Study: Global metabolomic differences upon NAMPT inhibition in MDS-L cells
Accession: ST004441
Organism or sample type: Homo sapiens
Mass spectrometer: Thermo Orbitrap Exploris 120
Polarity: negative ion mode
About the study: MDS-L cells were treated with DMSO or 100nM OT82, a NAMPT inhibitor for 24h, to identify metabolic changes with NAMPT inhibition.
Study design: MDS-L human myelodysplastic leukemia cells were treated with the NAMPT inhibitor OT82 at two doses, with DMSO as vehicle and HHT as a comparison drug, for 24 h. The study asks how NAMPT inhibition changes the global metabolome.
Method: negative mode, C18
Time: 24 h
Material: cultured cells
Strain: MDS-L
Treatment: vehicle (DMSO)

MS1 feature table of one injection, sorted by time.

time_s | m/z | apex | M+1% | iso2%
94 | 113.024 | 6.5e4 | - | -
94 | 86.025 | 1.3e5 | - | -
94 | 112.986 | 1.1e5 | - | -
94 | 121.030 | 1.0e5 | - | -
94 | 94.981 | 8.5e4 | - | -
94 | 109.041 | 6.2e4 | - | -
94 | 124.040 | 6.1e4 | - | -
95 | 92.928 | 1.1e5 | - | -
95 | 96.960 | 9.2e4 | - | -
95 | 174.955 | 1.3e5 | - | -
95 | 97.041 | 9.8e4 | - | -
95 | 94.030 | 3.0e4 | - | -
95 | 89.024 | 1.2e5 | - | -
95 | 121.030 | 1.0e5 | - | -
95 | 127.040 | 3.2e4 | - | -
95 | 94.925 | 8.2e4 | - | -
95 | 85.004 | 8.1e4 | - | -
95 | 109.041 | 6.2e4 | - | -
96 | 94.981 | 8.8e4 | - | -
96 | 97.041 | 1.0e5 | - | -
97 | 93.021 | 1.1e5 | - | -
97 | 121.030 | 1.1e5 | - | -
97 | 97.041 | 9.8e4 | - | -
97 | 113.036 | 7.8e4 | - | -
98 | 174.955 | 1.3e5 | - | -
98 | 109.041 | 6.2e4 | - | -
98 | 97.041 | 9.7e4 | - | -
98 | 165.837 | 2.8e4 | - | -
99 | 178.966 | 2.8e4 | - | -
99 | 86.025 | 1.2e5 | - | -
99 | 257.925 | 2.8e4 | - | -
99 | 92.928 | 1.3e5 | - | -
99 | 94.925 | 8.2e4 | - | -
100 | 174.955 | 1.4e5 | 7 | -
100 | 124.040 | 8.0e4 | 8 | -
100 | 117.019 | 8.8e4 | - | -
100 | 113.036 | 7.2e4 | - | -
101 | 85.004 | 8.2e4 | - | -
101 | 116.035 | 7.1e4 | - | -
102 | 89.024 | 1.3e5 | - | -
102 | 113.036 | 8.4e4 | - | -
102 | 114.020 | 5.6e4 | - | -
102 | 160.939 | 3.2e4 | - | -
102 | 73.041 | 2.8e4 | - | -
102 | 137.036 | 3.1e4 | - | -
102 | 143.991 | 3.0e4 | - | -
103 | 282.084 | 4.8e4 | - | -
103 | 266.089 | 2.1e5 | - | -
103 | 245.103 | 9.2e4 | - | -
103 | 199.007 | 4.6e4 | - | -
104 | 182.046 | 4.4e4 | - | -
104 | 94.030 | 3.4e4 | - | -
104 | 194.906 | 1.5e5 | - | -
104 | 305.023 | 4.5e4 | - | -
104 | 218.958 | 3.7e4 | - | -
104 | 384.966 | 3.0e4 | - | -
104 | 134.047 | 2.1e5 | - | -
104 | 176.950 | 6.6e4 | - | -
104 | 186.114 | 4.5e4 | - | -
104 | 143.021 | 3.5e4 | - | -
104 | 247.119 | 1.6e5 | - | -
104 | 316.979 | 1.1e5 | - | -
104 | 229.108 | 1.0e5 | - | -
104 | 302.066 | 1.0e5 | - | -
104 | 326.111 | 8.9e4 | - | -
104 | 312.095 | 6.5e4 | - | -
105 | 277.060 | 3.4e5 | - | -
105 | 287.088 | 1.1e5 | - | -
105 | 279.057 | 1.1e5 | - | -
105 | 97.041 | 1.0e5 | - | -
105 | 301.104 | 9.8e4 | - | -
105 | 303.961 | 8.9e4 | - | -
105 | 318.974 | 5.2e4 | - | -
105 | 291.007 | 4.7e4 | - | -
105 | 125.036 | 3.6e4 | - | -
105 | 137.024 | 3.6e4 | - | -
105 | 124.052 | 3.2e4 | - | -
105 | 177.968 | 3.1e5 | - | -
105 | 310.116 | 2.1e5 | - | -
105 | 106.041 | 1.1e5 | - | -
105 | 375.166 | 1.1e5 | - | -
105 | 222.956 | 8.7e4 | - | -
105 | 109.041 | 8.7e4 | - | -
105 | 286.071 | 8.7e4 | - | -
105 | 296.100 | 7.6e4 | - | -
105 | 91.030 | 4.7e4 | - | -
105 | 385.964 | 3.0e4 | - | -
105 | 273.098 | 1.4e5 | - | -
105 | 176.970 | 6.9e4 | - | -
105 | 179.035 | 5.1e4 | - | -
105 | 163.040 | 3.8e4 | - | -
105 | 289.945 | 2.8e4 | - | -
105 | 154.051 | 2.8e4 | - | -
105 | 85.030 | 2.1e5 | - | -
105 | 135.045 | 8.5e4 | - | -
105 | 151.043 | 6.2e4 | - | -
105 | 130.965 | 4.7e4 | - | -
105 | 304.959 | 3.6e4 | - | -
105 | 178.966 | 3.2e4 | - | -
106 | 220.960 | 1.8e5 | - | -
